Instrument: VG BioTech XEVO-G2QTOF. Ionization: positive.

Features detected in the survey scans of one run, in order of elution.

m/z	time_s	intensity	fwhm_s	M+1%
750.516	723	3.3e2	4	44
158.118	723	2.6e2	13	-
509.228	723	1.7e2	10	-
102.073	723	1.5e2	11	-
548.828	723	1.4e2	5	-
335.199	724	5.4e2	14	-
441.341	724	2.8e2	6	-
251.189	724	2.7e2	7	-
143.126	724	2.1e2	18	-
794.549	724	1.9e2	7	-
596.522	724	1.6e2	7	-
254.148	724	1.5e2	7	-
529.384	725	3.3e2	5	-
231.097	725	3.2e2	8	-
881.582	725	2.3e2	7	-
749.507	725	1.4e2	7	-
349.178	726	4.6e2	15	-
207.160	726	2.9e2	8	-
242.283	726	2.4e2	14	-
122.924	726	2.1e2	5	-
353.200	726	1.9e2	4	-
111.022	726	1.8e2	8	-
428.390	726	1.5e2	5	-
441.263	726	1.3e2	6	-
240.153	727	2.8e2	5	-
381.169	727	2.1e2	12	-
279.097	727	1.7e2	10	-
336.199	727	1.7e2	7	-
543.233	727	1.4e2	7	-
169.083	727	1.3e2	7	-
466.340	728	5.5e2	5	-
383.187	728	2.1e2	8	-
231.101	728	2.0e2	13	-
235.182	728	1.7e2	5	-
86.079	728	1.3e2	10	-
542.228	728	1.3e2	14	-
925.612	728	2.5e2	2	-
226.184	729	3.0e2	6	-
541.211	729	2.4e2	11	-
124.086	730	4.4e2	9	-
427.379	730	4.2e2	4	-
234.965	730	3.0e2	7	-
182.189	730	2.6e2	9	-
399.191	730	2.4e2	4	-
284.332	730	1.8e2	9	-
548.336	730	1.8e2	6	-
146.981	731	3.8e2	15	-
254.153	731	3.6e2	8	-
171.147	731	3.4e2	9	-
527.218	731	2.6e2	4	-
158.115	731	2.3e2	4	-
200.166	731	1.8e2	8	-
526.225	731	5.5e2	11	-
225.167	731	4.3e2	15	-
349.188	731	1.8e2	6	-
200.163	731	1.4e2	6	-
507.214	732	2.5e2	6	45
152.107	732	1.5e2	13	-
236.968	732	2.5e2	9	-
351.195	734	4.1e2	6	-
112.086	734	3.5e2	15	-
143.122	734	3.3e2	3	-
353.208	734	2.7e2	6	-
111.019	734	2.0e2	13	-
721.496	734	1.8e2	10	-
897.587	734	1.3e2	7	-
202.179	735	2.5e2	4	-
226.172	735	2.1e2	5	-
365.162	735	2.4e2	3	-
608.289	735	1.9e2	15	-
429.245	735	1.3e2	6	-
337.220	735	1.3e2	3	-
541.223	736	4.2e2	15	-
251.187	736	1.8e2	6	-
765.515	736	1.3e2	4	-
187.122	737	1.6e2	3	-
112.017	737	1.4e2	10	-
136.084	737	1.3e2	15	-
284.337	738	1.8e2	7	-
246.117	738	1.5e2	7	-
336.206	738	1.5e2	2	-
242.287	738	2.6e2	4	-
275.124	738	2.5e2	18	-
527.244	738	1.9e2	5	-
351.184	739	2.6e2	10	-
353.204	739	1.7e2	19	-
124.087	740	4.1e2	13	-
365.176	740	3.6e2	5	-
284.326	740	1.7e2	10	-
189.961	740	1.5e2	10	-
153.142	741	4.4e2	7	-
507.211	741	2.1e2	26	-
136.021	741	2.0e2	6	-
347.184	742	1.6e2	9	-
86.081	742	1.4e2	10	-
235.181	743	2.6e2	13	-
363.153	743	2.0e2	8	-
338.339	743	1.6e2	5	-
102.088	743	1.3e2	6	-
231.099	744	3.2e2	8	-
236.963	744	4.2e2	22	-
207.155	744	3.2e2	4	-
541.230	744	2.6e2	9	-
184.986	744	2.2e2	13	-
231.106	744	1.5e2	7	-
353.209	745	2.0e2	16	-
399.191	745	1.6e2	8	-
385.198	745	1.4e2	7	-
102.093	745	1.4e2	9	-
242.284	746	3.5e2	12	-
335.207	746	2.6e2	8	-
143.123	746	2.4e2	3	-
337.210	746	1.6e2	5	-
251.181	746	1.4e2	10	-
526.231	746	4.4e2	11	-
207.160	746	2.5e2	13	-
284.330	746	1.9e2	10	-
427.157	746	1.6e2	13	-
338.344	746	1.3e2	8	-
536.165	747	4.1e2	9	-
349.170	747	2.6e2	4	-
526.242	747	1.9e2	9	-
226.181	747	1.9e2	7	-
152.105	747	1.6e2	16	-
225.165	748	3.9e2	18	-
429.243	748	1.9e2	10	-
538.166	748	1.7e2	9	-
200.165	748	1.5e2	9	-
130.160	749	3.2e2	6	-
541.218	749	2.8e2	6	-
149.024	749	1.9e2	5	-
538.153	749	1.5e2	7	-
399.200	750	2.2e2	4	-
233.075	750	2.0e2	6	-
381.168	750	1.7e2	17	-
809.546	750	1.6e2	9	-
121.068	750	1.5e2	6	-
569.371	751	2.8e2	9	-
290.145	751	1.7e2	7	-
527.249	751	1.4e2	11	-
367.194	752	2.0e2	8	-
200.125	752	1.4e2	4	-
705.126	752	1.3e2	12	-
354.409	752	5.2e2	40	-
122.924	752	1.8e2	25	-
110.019	752	1.8e2	15	-
331.155	752	1.4e2	9	-
198.153	752	1.4e2	4	-
189.960	753	1.6e2	11	-
608.291	753	1.5e2	9	-
917.706	754	2.6e2	4	-
277.105	754	1.3e2	12	-
558.089	754	2.8e2	4	-
365.176	754	2.5e2	9	-
235.178	755	2.4e2	9	-
233.077	755	1.8e2	6	-
391.285	755	1.5e2	9	-
251.180	755	1.4e2	8	-
235.131	755	1.2e2	9	-
254.153	756	4.6e2	6	-
363.155	756	2.7e2	11	-
347.184	756	1.7e2	12	-
429.236	756	1.4e2	9	-
153.137	756	7.2e2	11	-
130.158	756	5.2e2	8	-
226.179	756	4.8e2	7	-
351.192	756	4.0e2	9	-
236.958	756	3.2e2	4	-
236.141	756	3.1e2	19	-
184.135	756	2.7e2	12	-
158.121	756	2.0e2	6	-
207.165	756	1.9e2	6	-
317.134	756	1.3e2	6	-
146.979	757	6.1e2	11	-
240.158	757	3.5e2	10	-
200.162	757	1.9e2	5	-
170.095	759	2.2e2	25	-
112.087	760	6.3e2	8	-
335.194	760	3.6e2	6	-
236.962	760	3.5e2	6	-
202.178	760	3.1e2	6	-
182.190	760	2.2e2	5	-
441.257	760	1.3e2	9	-
275.123	760	2.1e2	9	-
526.221	762	3.7e2	10	-
184.130	762	1.2e2	9	-
335.202	762	2.7e2	8	-
231.098	762	2.6e2	16	-
245.117	763	7.4e2	3	-
158.117	763	3.4e2	9	-
289.140	764	5.5e2	11	-
365.164	764	3.5e2	7	-
917.696	764	1.9e2	13	-
124.087	764	4.4e2	8	-
367.183	764	2.4e2	5	-
144.978	766	4.0e2	7	-
121.064	766	3.4e2	8	-
160.094	767	5.7e2	5	-
147.076	767	4.7e2	3	-
148.059	767	4.1e2	4	-
